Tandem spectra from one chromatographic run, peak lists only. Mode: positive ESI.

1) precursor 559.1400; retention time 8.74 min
(147.113;5)
(157.142;8)
(183.072;7)
(197.062;8)
(219.032;7)
(228.037;5)
(233.110;6)
(261.154;6)
(281.175;7)
(288.933;6)
(301.212;100)
(302.214;19)
(303.218;4)
(337.164;6)
(341.313;7)
(346.142;7)
(373.101;6)
(407.266;5)
(415.180;5)
(432.864;5)
(493.319;5)
(520.481;5)
(528.223;6)
(556.316;5)
(557.361;10)

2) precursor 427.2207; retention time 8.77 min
(119.090;7)
(138.036;14)
(139.041;8)
(160.117;7)
(180.085;9)
(182.008;7)
(193.084;12)
(194.103;8)
(206.097;13)
(218.205;7)
(220.112;8)
(224.052;9)
(226.953;7)
(244.113;15)
(245.115;7)
(248.147;9)
(249.139;9)
(261.140;14)
(278.101;100)
(279.103;12)
(280.100;11)
(295.128;25)
(296.132;11)
(297.117;8)
(312.293;6)
(327.111;7)
(351.203;7)
(399.189;25)
(401.203;13)
(411.724;8)
(417.201;54)
(418.205;35)
(419.216;63)
(419.835;6)
(420.220;30)
(427.215;15)

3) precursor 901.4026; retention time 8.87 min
(114.005;22)
(158.964;22)
(163.113;35)
(164.113;28)
(180.082;26)
(195.111;50)
(223.127;24)
(227.971;22)
(236.070;22)
(244.086;22)
(246.129;100)
(247.133;42)
(254.095;23)
(266.139;23)
(276.082;36)
(277.090;22)
(278.101;100)
(279.103;40)
(280.117;23)
(293.130;21)
(310.080;57)
(311.088;34)
(362.924;27)
(379.299;24)
(385.229;26)
(388.250;23)
(394.304;21)
(405.193;22)
(407.210;20)
(418.207;24)
(449.191;20)
(451.183;23)
(452.198;32)
(457.191;27)
(760.260;22)
(899.521;26)

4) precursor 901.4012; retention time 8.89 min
(138.033;15)
(162.095;8)
(162.113;8)
(163.113;13)
(170.062;7)
(185.005;7)
(190.956;7)
(195.110;13)
(196.113;7)
(224.091;7)
(226.951;9)
(227.094;8)
(229.069;7)
(232.118;13)
(246.130;18)
(247.133;23)
(270.977;7)
(276.095;10)
(278.105;28)
(279.107;11)
(280.135;11)
(286.162;7)
(292.087;7)
(294.076;8)
(310.081;12)
(325.103;8)
(328.120;7)
(358.999;9)
(387.243;10)
(389.215;7)
(419.218;18)
(420.225;10)
(439.205;7)
(452.193;12)
(481.174;7)
(901.388;100)

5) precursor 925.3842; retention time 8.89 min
(148.079;8)
(167.081;7)
(192.005;12)
(243.934;10)
(244.164;9)
(274.085;15)
(275.088;6)
(288.100;6)
(316.120;7)
(327.227;7)
(328.217;7)
(362.927;6)
(385.232;12)
(427.203;9)
(439.201;20)
(440.213;15)
(455.174;8)
(471.172;10)
(472.179;14)
(473.149;8)
(474.186;8)
(477.192;8)
(504.157;10)
(505.167;27)
(507.172;26)
(565.962;8)
(583.891;8)
(677.988;8)
(789.983;15)
(847.818;8)
(883.378;6)
(922.010;100)
(922.878;6)
(923.015;46)
(923.374;70)
(925.373;31)

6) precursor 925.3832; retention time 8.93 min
(145.023;6)
(149.133;6)
(179.107;6)
(204.048;8)
(226.954;7)
(250.917;7)
(288.108;5)
(300.165;6)
(305.244;6)
(332.126;7)
(362.924;9)
(370.254;6)
(385.233;6)
(391.149;7)
(399.115;7)
(415.200;6)
(424.214;6)
(433.940;6)
(435.248;6)
(447.131;6)
(495.940;6)
(539.132;6)
(565.953;6)
(591.141;6)
(593.456;6)
(595.654;6)
(651.438;6)
(657.958;6)
(677.954;9)
(789.998;11)
(811.510;6)
(907.422;6)
(921.286;7)
(922.013;100)
(923.007;28)
(925.384;8)

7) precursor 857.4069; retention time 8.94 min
(134.135;1)
(226.956;2)
(228.134;2)
(261.144;1)
(262.126;1)
(268.104;1)
(278.101;3)
(291.112;1)
(294.098;3)
(307.111;1)
(314.121;1)
(326.073;1)
(341.214;1)
(352.137;1)
(362.926;1)
(407.213;4)
(409.217;2)
(412.218;1)
(417.214;1)
(438.280;1)
(441.195;1)
(442.222;1)
(472.158;2)
(473.173;18)
(474.174;4)
(475.170;5)
(476.168;2)
(495.320;1)
(496.299;1)
(651.880;1)
(753.478;1)
(776.983;1)
(788.496;1)
(843.555;1)
(853.447;1)
(857.396;100)

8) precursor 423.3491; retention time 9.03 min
(161.136;6)
(169.049;8)
(199.154;9)
(203.179;5)
(208.124;6)
(229.192;6)
(242.107;9)
(248.107;8)
(261.131;7)
(280.118;10)
(285.153;6)
(288.923;6)
(318.218;6)
(329.278;6)
(331.220;7)
(338.814;7)
(343.087;7)
(344.294;8)
(346.205;9)
(353.097;10)
(355.865;8)
(356.662;8)
(357.151;7)
(359.210;6)
(366.286;7)
(373.716;6)
(379.326;8)
(381.298;10)
(383.251;8)
(390.107;6)
(403.117;6)
(420.251;15)
(421.227;10)
(421.304;6)
(421.707;8)
(423.343;100)

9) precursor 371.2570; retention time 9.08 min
(97.028;8)
(138.032;6)
(155.106;6)
(168.101;6)
(186.038;7)
(188.123;5)
(255.235;6)
(259.240;5)
(262.899;5)
(278.097;6)
(279.346;7)
(288.003;7)
(291.190;6)
(292.733;7)
(301.209;7)
(302.213;10)
(306.134;6)
(311.302;8)
(327.265;16)
(328.273;9)
(335.267;8)
(355.250;7)
(368.386;6)
(368.415;9)
(369.156;6)
(369.240;6)
(369.314;7)
(369.383;6)
(369.435;7)
(371.253;100)

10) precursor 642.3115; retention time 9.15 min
(48.950;8)
(109.046;9)
(195.108;10)
(219.105;8)
(220.116;8)
(221.116;8)
(226.950;8)
(235.123;8)
(244.110;8)
(248.145;27)
(249.127;9)
(250.144;14)
(263.155;18)
(275.130;9)
(278.105;17)
(279.107;15)
(280.109;13)
(295.120;13)
(326.065;8)
(358.170;8)
(375.225;9)
(385.232;19)
(415.674;8)
(417.203;18)
(434.202;9)
(470.172;9)
(519.215;9)
(539.201;12)
(572.769;8)
(628.079;10)
(633.303;9)
(633.797;27)
(634.285;12)
(639.412;36)
(640.413;21)
(642.303;100)

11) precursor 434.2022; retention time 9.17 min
(124.028;2)
(125.028;5)
(138.037;10)
(140.111;2)
(152.054;5)
(153.061;2)
(162.120;2)
(164.054;4)
(165.058;6)
(167.073;3)
(182.072;2)
(195.099;4)
(206.102;7)
(207.096;2)
(213.155;3)
(220.113;11)
(234.139;2)
(246.131;7)
(247.136;3)
(248.145;7)
(249.140;3)
(250.146;3)
(253.093;2)
(263.159;5)
(278.108;3)
(295.130;2)
(340.207;2)
(364.650;5)
(365.152;3)
(367.219;3)
(374.150;2)
(385.226;5)
(386.232;3)
(410.675;2)
(432.398;3)
(434.196;100)

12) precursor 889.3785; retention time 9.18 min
(158.054;6)
(165.027;8)
(178.075;6)
(202.133;6)
(207.074;6)
(215.129;12)
(226.951;7)
(239.239;5)
(243.163;5)
(243.935;7)
(278.101;6)
(279.110;6)
(300.089;6)
(308.227;6)
(316.166;6)
(350.186;7)
(370.208;6)
(372.950;7)
(393.192;6)
(394.207;6)
(407.210;26)
(408.224;9)
(439.185;50)
(450.263;6)
(466.915;6)
(472.162;11)
(473.170;31)
(474.170;13)
(475.173;15)
(497.189;6)
(506.151;6)
(539.214;6)
(638.278;6)
(734.847;7)
(885.774;6)
(889.367;100)

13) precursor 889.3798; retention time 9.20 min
(121.046;3)
(200.946;3)
(214.117;3)
(228.058;3)
(230.145;3)
(263.161;3)
(271.185;4)
(274.121;4)
(316.168;6)
(326.154;3)
(393.196;7)
(394.203;5)
(407.213;20)
(408.214;7)
(409.220;4)
(421.172;6)
(422.182;5)
(422.190;3)
(439.183;13)
(440.185;9)
(441.195;7)
(443.234;3)
(455.225;3)
(472.160;11)
(473.172;44)
(474.169;11)
(475.169;6)
(505.148;4)
(507.190;5)
(511.152;3)
(687.735;3)
(853.726;3)
(865.414;3)
(866.420;4)
(886.396;5)
(889.368;100)

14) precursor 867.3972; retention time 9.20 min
(138.035;17)
(139.042;11)
(147.115;12)
(151.048;13)
(163.115;12)
(165.063;18)
(166.068;10)
(190.071;10)
(195.079;17)
(226.948;20)
(236.152;11)
(246.129;48)
(248.146;15)
(263.158;44)
(265.143;14)
(276.083;14)
(278.103;92)
(280.118;15)
(292.080;20)
(295.133;12)
(298.134;11)
(310.077;18)
(311.097;15)
(367.090;12)
(372.220;12)
(385.230;22)
(386.237;10)
(417.206;23)
(419.217;22)
(421.218;11)
(450.182;22)
(451.210;23)
(453.204;15)
(482.143;12)
(525.259;10)
(867.386;100)

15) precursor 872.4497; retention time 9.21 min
(97.007;10)
(119.088;12)
(135.116;11)
(145.980;9)
(150.050;9)
(152.051;10)
(163.109;38)
(166.066;16)
(193.063;10)
(195.080;10)
(218.096;10)
(226.956;11)
(233.119;13)
(246.130;73)
(247.135;18)
(248.145;11)
(249.136;12)
(263.157;28)
(264.084;10)
(276.091;14)
(278.103;84)
(279.107;24)
(292.085;9)
(295.139;13)
(310.080;30)
(311.079;14)
(387.249;12)
(428.272;9)
(451.207;19)
(452.190;13)
(589.203;11)
(732.315;13)
(868.397;18)
(869.378;26)
(870.386;21)
(872.438;100)

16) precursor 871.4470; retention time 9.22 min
(135.114;14)
(138.036;13)
(151.063;10)
(161.095;12)
(163.114;17)
(181.121;12)
(192.088;10)
(196.041;15)
(196.113;10)
(212.115;11)
(218.096;12)
(226.953;15)
(238.162;11)
(246.131;55)
(247.137;20)
(248.142;16)
(264.096;12)
(278.103;100)
(279.106;22)
(280.100;30)
(280.120;38)
(292.085;17)
(295.131;18)
(310.077;35)
(311.085;15)
(312.071;16)
(387.251;26)
(419.218;29)
(421.237;12)
(451.206;28)
(452.195;10)
(453.203;17)
(492.203;16)
(589.205;15)
(731.314;11)
(869.493;12)

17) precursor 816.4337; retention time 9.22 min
(133.063;5)
(158.102;5)
(158.964;5)
(197.039;6)
(215.123;5)
(232.898;5)
(265.970;5)
(277.931;5)
(303.175;5)
(318.133;5)
(366.241;5)
(390.295;5)
(396.206;4)
(399.680;5)
(408.214;5)
(419.195;7)
(463.281;5)
(473.173;12)
(478.132;4)
(487.115;6)
(495.332;6)
(498.913;4)
(509.148;5)
(547.936;4)
(567.395;5)
(609.815;5)
(610.897;4)
(655.471;6)
(694.573;5)
(730.177;4)
(735.969;5)
(761.841;6)
(798.484;4)
(813.517;7)
(814.578;4)
(816.422;100)

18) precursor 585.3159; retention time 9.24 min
(119.042;6)
(129.051;6)
(151.115;7)
(161.093;7)
(175.951;7)
(176.112;7)
(179.112;7)
(185.143;6)
(201.124;6)
(209.098;8)
(226.944;7)
(243.946;8)
(248.138;6)
(286.310;8)
(289.179;11)
(294.930;7)
(303.158;7)
(311.931;7)
(317.172;100)
(318.177;16)
(379.929;8)
(397.118;7)
(419.366;8)
(426.220;7)
(481.217;8)
(491.173;7)
(513.346;8)
(521.405;7)
(536.906;8)
(549.331;31)
(550.331;7)
(551.335;15)
(552.332;7)
(567.303;7)
(582.886;16)
(583.259;11)

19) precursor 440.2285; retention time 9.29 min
(113.026;10)
(125.076;10)
(140.053;9)
(178.075;9)
(206.099;14)
(234.150;8)
(246.133;9)
(247.170;8)
(248.146;11)
(261.140;12)
(263.160;9)
(278.103;12)
(279.153;10)
(279.206;9)
(280.123;13)
(288.919;9)
(293.108;9)
(302.039;9)
(307.182;12)
(329.191;9)
(341.202;8)
(355.190;14)
(371.223;9)
(381.671;9)
(382.308;9)
(383.044;9)
(383.216;16)
(417.202;35)
(417.707;22)
(427.202;10)
(429.258;24)
(431.255;13)
(437.236;17)
(437.738;9)
(438.245;13)
(440.223;100)

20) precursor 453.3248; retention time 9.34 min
(135.000;80)
(141.124;71)
(165.103;100)
(175.002;64)
(180.080;73)
(220.114;75)
(252.201;89)
(257.114;71)
(272.941;64)
(280.975;100)
(286.017;63)
(316.155;88)
(317.101;84)
(335.795;71)
(339.099;63)
(342.026;73)
(374.308;73)
(385.209;88)
(385.246;52)
(387.156;75)
(387.360;86)
(389.713;63)
(390.763;75)
(404.224;66)
(413.272;80)
(420.206;75)
(450.253;88)
(450.356;73)
(451.303;95)

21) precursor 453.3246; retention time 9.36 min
(133.088;62)
(219.099;73)
(245.116;51)
(247.142;49)
(287.165;68)
(287.236;68)
(288.922;50)
(293.179;49)
(309.163;96)
(316.158;85)
(351.198;64)
(353.327;51)
(371.155;46)
(380.256;65)
(381.328;55)
(383.281;50)
(385.249;61)
(386.249;50)
(397.161;72)
(409.964;55)
(414.246;47)
(415.203;50)
(419.243;65)
(435.337;38)
(439.187;53)
(450.236;58)
(451.205;100)
(451.253;57)
(451.470;50)

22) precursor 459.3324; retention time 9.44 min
(138.053;66)
(163.076;69)
(163.157;58)
(166.053;72)
(167.103;72)
(189.089;56)
(190.963;61)
(194.097;72)
(236.114;61)
(250.207;59)
(279.102;62)
(289.117;59)
(315.192;69)
(333.943;70)
(381.290;52)
(393.203;66)
(428.208;81)
(456.276;100)
(457.232;58)
(457.277;53)
(457.361;62)

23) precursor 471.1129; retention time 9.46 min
(116.054;31)
(128.145;24)
(158.968;24)
(172.114;89)
(173.116;41)
(219.104;30)
(227.960;29)
(248.127;29)
(266.969;24)
(270.987;27)
(283.909;26)
(286.036;27)
(325.294;25)
(335.192;27)
(337.144;24)
(355.176;26)
(363.934;27)
(375.219;27)
(380.841;25)
(427.277;27)
(429.366;29)
(436.280;32)
(443.222;24)
(443.366;34)
(446.157;27)
(457.365;39)
(466.537;32)
(467.545;37)
(468.290;24)
(468.538;34)
(468.798;51)
(469.294;100)
(469.374;41)

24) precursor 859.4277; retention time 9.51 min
(136.070;8)
(162.090;9)
(172.115;8)
(175.096;12)
(226.948;17)
(235.173;8)
(242.154;11)
(244.168;8)
(270.237;8)
(273.206;8)
(278.101;8)
(279.195;8)
(286.214;8)
(362.906;8)
(382.851;9)
(407.212;53)
(408.217;10)
(409.227;64)
(410.235;23)
(431.163;9)
(441.208;20)
(441.331;11)
(443.209;11)
(444.234;9)
(446.905;8)
(456.850;8)
(472.153;12)
(473.171;100)
(474.173;23)
(475.187;53)
(476.190;38)
(477.192;13)
(769.739;8)
(855.572;7)
(857.020;8)
(857.787;8)

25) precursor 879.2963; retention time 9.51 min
(116.051;3)
(128.143;2)
(172.115;13)
(173.117;1)
(174.107;1)
(268.024;2)
(270.019;1)
(278.112;1)
(286.036;3)
(288.032;2)
(395.165;1)
(471.106;100)
(472.108;20)
(473.103;58)
(474.104;10)
(475.100;8)
(476.097;1)
(875.385;1)
(876.391;1)
(877.421;2)

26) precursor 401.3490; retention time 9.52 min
(111.077;10)
(111.117;10)
(123.114;17)
(125.138;11)
(133.101;13)
(135.117;22)
(137.091;10)
(137.134;12)
(146.102;11)
(151.165;13)
(157.100;19)
(159.118;20)
(161.098;14)
(171.118;23)
(175.114;17)
(177.125;18)
(177.159;10)
(185.133;17)
(187.154;12)
(197.131;19)
(211.151;11)
(213.165;17)
(219.208;16)
(243.210;14)
(247.237;16)
(253.193;14)
(271.203;15)
(273.260;14)
(309.251;13)
(311.300;10)
(355.338;27)
(357.319;36)
(365.321;67)
(383.330;100)
(384.334;56)
(399.215;11)

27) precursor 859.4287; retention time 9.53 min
(158.965;8)
(226.953;7)
(244.168;8)
(263.162;8)
(270.126;9)
(395.211;10)
(407.215;16)
(409.227;24)
(410.232;15)
(439.190;8)
(441.201;10)
(442.206;8)
(442.334;7)
(471.101;8)
(473.169;59)
(474.172;22)
(475.185;100)
(476.190;22)
(477.187;11)
(478.179;7)
(498.905;7)

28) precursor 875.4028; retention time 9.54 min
(128.143;6)
(172.113;20)
(211.020;3)
(216.929;4)
(219.127;3)
(226.949;9)
(239.964;3)
(244.165;3)
(250.140;3)
(250.985;3)
(264.138;3)
(265.959;3)
(268.023;6)
(283.266;4)
(286.032;10)
(302.159;4)
(302.214;3)
(315.117;3)
(322.136;4)
(358.171;4)
(376.260;3)
(395.159;4)
(396.909;3)
(424.219;4)
(425.234;4)
(457.203;3)
(457.296;3)
(459.200;3)
(470.488;3)
(471.104;100)
(472.108;19)
(472.215;3)
(473.102;25)
(561.081;3)
(583.906;4)
(875.393;8)

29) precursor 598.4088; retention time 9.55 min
(94.075;28)
(148.045;24)
(157.099;27)
(158.963;36)
(179.012;23)
(185.096;26)
(185.131;26)
(210.111;33)
(226.950;30)
(227.102;24)
(288.167;38)
(289.086;26)
(313.195;30)
(314.278;24)
(318.174;27)
(336.271;27)
(377.253;26)
(378.894;26)
(417.231;24)
(430.914;30)
(433.201;29)
(438.715;30)
(449.104;24)
(473.307;24)
(475.292;27)
(569.323;26)
(574.362;29)
(587.393;25)
(587.889;26)
(588.410;25)
(588.879;27)
(595.381;100)
(595.440;69)
(595.915;73)
(596.394;61)

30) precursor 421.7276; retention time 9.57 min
(131.858;8)
(136.026;6)
(137.128;5)
(138.037;6)
(139.043;9)
(141.059;4)
(164.056;7)
(165.061;5)
(178.068;8)
(185.118;5)
(190.065;4)
(193.087;5)
(199.033;4)
(206.093;6)
(218.103;9)
(220.109;6)
(222.129;5)
(233.112;5)
(241.010;7)
(246.135;5)
(247.135;5)
(249.152;8)
(264.159;5)
(266.150;5)
(278.101;11)
(280.097;7)
(283.109;6)
(288.045;5)
(353.165;5)
(358.183;5)
(369.249;5)
(418.716;6)
(419.152;6)
(419.219;100)
(419.717;63)
(420.217;28)

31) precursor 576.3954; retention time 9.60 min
(144.079;25)
(177.122;30)
(185.893;27)
(189.092;30)
(197.005;22)
(226.955;38)
(254.132;36)
(276.148;30)
(306.889;39)
(307.981;30)
(313.273;24)
(328.194;22)
(353.218;23)
(371.158;25)
(375.293;24)
(408.997;24)
(426.230;29)
(431.848;24)
(440.939;23)
(442.298;22)
(442.872;25)
(445.304;23)
(447.895;41)
(452.192;32)
(507.140;29)
(525.283;36)
(565.894;47)
(566.382;24)
(571.243;32)
(573.347;25)
(573.384;23)
(573.435;43)
(573.858;23)
(573.899;45)
(573.953;33)
(574.403;100)

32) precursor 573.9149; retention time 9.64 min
(133.088;73)
(134.095;65)
(144.079;94)
(166.089;100)
(184.882;68)
(221.138;81)
(246.141;65)
(250.175;56)
(288.944;77)
(294.105;73)
(320.179;98)
(330.863;74)
(356.908;74)
(369.161;68)
(371.168;74)
(381.284;71)
(417.707;74)
(423.101;68)
(485.893;71)
(511.397;65)
(518.763;65)
(555.355;77)
(558.455;73)
(565.389;61)
(566.416;84)
(570.188;58)
(571.312;56)
(571.939;94)
(572.237;61)

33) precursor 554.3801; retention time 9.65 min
(97.102;30)
(173.077;34)
(195.027;30)
(199.125;29)
(210.117;38)
(232.125;61)
(283.236;30)
(283.260;28)
(292.232;28)
(298.157;30)
(324.176;38)
(325.201;30)
(336.254;31)
(344.218;32)
(352.893;54)
(385.180;32)
(416.862;30)
(421.037;30)
(465.354;30)
(482.819;30)
(486.257;36)
(488.880;30)
(491.325;29)
(496.362;34)
(518.840;30)
(524.367;38)
(535.227;30)
(539.360;32)
(544.878;33)
(549.234;36)
(551.297;38)
(551.352;90)
(551.627;64)
(551.892;100)
(552.359;74)
(552.400;55)

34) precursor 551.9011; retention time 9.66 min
(131.162;22)
(158.965;29)
(177.111;21)
(226.950;24)
(283.176;24)
(299.254;23)
(341.341;22)
(355.196;24)
(364.215;32)
(365.131;26)
(382.198;26)
(469.234;25)
(470.921;26)
(481.262;44)
(486.433;21)
(518.324;25)
(524.271;25)
(540.830;26)
(543.382;100)
(543.881;23)
(549.304;27)
(549.836;21)
(550.200;23)
(550.264;23)

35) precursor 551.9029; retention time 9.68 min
(107.045;42)
(138.039;49)
(157.089;61)
(166.096;60)
(193.125;61)
(195.124;47)
(200.951;47)
(210.120;44)
(226.954;53)
(239.250;79)
(254.148;53)
(285.202;41)
(291.266;40)
(329.237;40)
(333.188;67)
(359.190;54)
(371.234;38)
(414.748;49)
(417.236;62)
(417.915;40)
(469.204;47)
(508.243;49)
(512.280;43)
(518.578;57)
(529.341;78)
(540.331;40)
(543.383;67)
(543.889;47)
(550.167;54)
(550.351;100)

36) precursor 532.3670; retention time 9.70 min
(153.164;38)
(177.114;72)
(217.106;40)
(225.065;30)
(232.126;77)
(260.099;31)
(271.108;40)
(319.137;41)
(328.941;35)
(351.198;40)
(367.020;30)
(370.210;42)
(395.222;43)
(395.979;31)
(397.247;31)
(428.308;31)
(448.763;47)
(465.238;51)
(478.204;31)
(480.766;34)
(487.760;32)
(490.554;37)
(496.345;33)
(498.302;31)
(498.912;31)
(503.281;32)
(521.348;37)
(521.382;43)
(521.870;100)
(523.256;32)
(529.381;45)
(529.806;60)
(529.882;79)
(530.337;80)
(530.378;58)
(530.537;40)

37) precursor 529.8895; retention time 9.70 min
(149.132;19)
(177.107;21)
(200.952;19)
(234.128;22)
(243.051;22)
(247.132;20)
(261.143;25)
(279.145;23)
(329.237;30)
(333.192;20)
(333.275;21)
(380.787;23)
(392.199;28)
(395.225;27)
(460.196;25)
(465.221;23)
(467.314;22)
(496.341;27)
(498.307;21)
(511.303;20)
(513.312;20)
(518.333;31)
(518.614;22)
(521.273;24)
(521.364;22)
(521.873;100)
(526.607;20)
(527.297;22)
(527.388;41)
(529.886;51)

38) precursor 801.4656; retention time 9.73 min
(151.144;29)
(184.113;31)
(217.103;33)
(226.949;34)
(281.131;28)
(298.123;28)
(309.075;32)
(323.156;37)
(368.253;39)
(372.223;34)
(373.149;28)
(383.323;31)
(386.243;30)
(388.797;33)
(397.164;31)
(412.223;30)
(418.221;41)
(420.229;28)
(434.219;39)
(439.199;100)
(440.207;33)
(447.289;28)
(450.316;29)
(453.196;40)
(473.196;31)
(485.188;29)
(561.192;35)
(626.780;30)
(669.191;30)
(685.971;35)
(692.318;30)
(748.000;28)
(783.510;31)
(790.416;37)
(795.695;43)
(799.458;33)

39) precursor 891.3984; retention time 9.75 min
(157.919;16)
(216.131;21)
(249.116;15)
(260.115;15)
(262.121;23)
(271.115;15)
(304.093;19)
(305.180;15)
(318.183;17)
(326.114;16)
(407.212;26)
(408.214;17)
(408.277;20)
(409.227;52)
(419.210;16)
(421.171;18)
(423.191;18)
(439.187;26)
(440.184;24)
(441.200;34)
(441.254;15)
(442.200;27)
(444.220;16)
(466.295;15)
(472.163;40)
(473.174;75)
(474.177;55)
(475.185;100)
(476.181;22)
(477.185;32)
(505.144;44)
(620.925;15)
(663.291;16)
(687.462;15)
(752.813;18)
(887.573;21)

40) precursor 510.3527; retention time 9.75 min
(144.094;11)
(164.079;11)
(166.084;11)
(172.119;14)
(177.119;10)
(275.114;12)
(277.098;10)
(277.240;12)
(297.340;15)
(314.243;14)
(336.275;15)
(354.279;11)
(373.218;16)
(373.722;11)
(380.779;12)
(391.198;11)
(415.324;12)
(418.803;13)
(437.250;10)
(448.236;12)
(450.776;11)
(463.317;17)
(464.320;11)
(471.105;18)
(473.119;12)
(475.757;12)
(491.374;12)
(492.376;12)
(499.352;13)
(507.212;14)
(507.299;18)
(507.361;20)
(508.181;15)
(508.293;11)
(508.362;22)
(508.582;100)

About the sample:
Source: Cyanobacteria
Instrument: maXis
Preparation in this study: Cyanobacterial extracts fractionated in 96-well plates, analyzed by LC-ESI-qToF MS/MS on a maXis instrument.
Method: LC-ESI-qToF MS/MS, maXis
Dataset: Cyanobacteria
MassIVE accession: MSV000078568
